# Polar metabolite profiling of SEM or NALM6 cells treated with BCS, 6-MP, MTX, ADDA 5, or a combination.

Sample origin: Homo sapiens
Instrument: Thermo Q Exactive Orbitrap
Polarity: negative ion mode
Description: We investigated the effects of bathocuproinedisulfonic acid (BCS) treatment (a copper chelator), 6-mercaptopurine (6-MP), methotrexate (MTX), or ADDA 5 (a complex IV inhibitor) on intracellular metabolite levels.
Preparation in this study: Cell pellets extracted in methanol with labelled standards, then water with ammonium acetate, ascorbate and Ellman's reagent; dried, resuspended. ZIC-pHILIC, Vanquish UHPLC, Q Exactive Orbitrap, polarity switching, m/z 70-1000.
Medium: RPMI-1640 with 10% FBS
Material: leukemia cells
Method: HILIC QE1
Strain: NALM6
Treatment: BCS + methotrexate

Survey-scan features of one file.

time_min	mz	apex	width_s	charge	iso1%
2.42	333.014	4.1e5	3	-	-
2.42	309.172	3.8e5	3	-	-
2.43	277.029	7.0e6	7	1	14
2.43	518.052	6.1e6	8	1	22
2.43	141.983	5.8e6	13	-	-
2.43	475.112	5.5e6	10	1	21
2.43	306.986	5.4e6	3	1	8
2.43	199.976	5.3e6	13	-	-
2.43	151.051	4.7e6	14	1	7
2.43	133.041	4.7e6	6	1	7
2.43	379.007	4.4e6	4	1	13
2.43	334.051	4.2e6	9	1	19
2.43	279.993	4.1e6	5	1	10
2.43	137.036	3.7e6	23	-	-
2.43	226.018	3.0e6	4	1	6
2.43	272.051	2.9e6	5	-	-
2.43	122.025	2.9e6	16	-	-
2.43	109.041	2.5e6	16	-	-
2.43	346.051	2.5e6	3	1	14
2.43	258.008	2.1e6	3	1	10
2.43	497.094	2.0e6	4	1	18
2.43	302.061	2.0e6	3	1	15
2.43	105.046	2.0e6	14	-	-
2.43	106.017	1.9e6	13	-	-
2.43	138.986	1.9e6	6	-	-
2.43	245.972	1.9e6	3	-	-
2.43	143.980	1.8e6	11	-	-
2.43	167.046	1.7e6	13	-	-
2.43	201.973	1.7e6	11	-	-
2.43	293.177	1.5e6	3	1	17
2.43	134.049	1.4e6	6	-	-
2.43	112.041	1.4e6	6	-	-
2.43	129.056	1.4e6	13	-	-
2.43	181.992	1.3e6	5	-	-
2.43	820.573	1.3e6	13	-	-
2.43	242.177	1.3e6	4	1	15
2.43	283.265	1.2e6	5	-	-
2.43	95.025	1.1e6	14	-	-
2.43	150.044	1.1e6	14	-	-
2.43	229.023	1.1e6	4	1	2
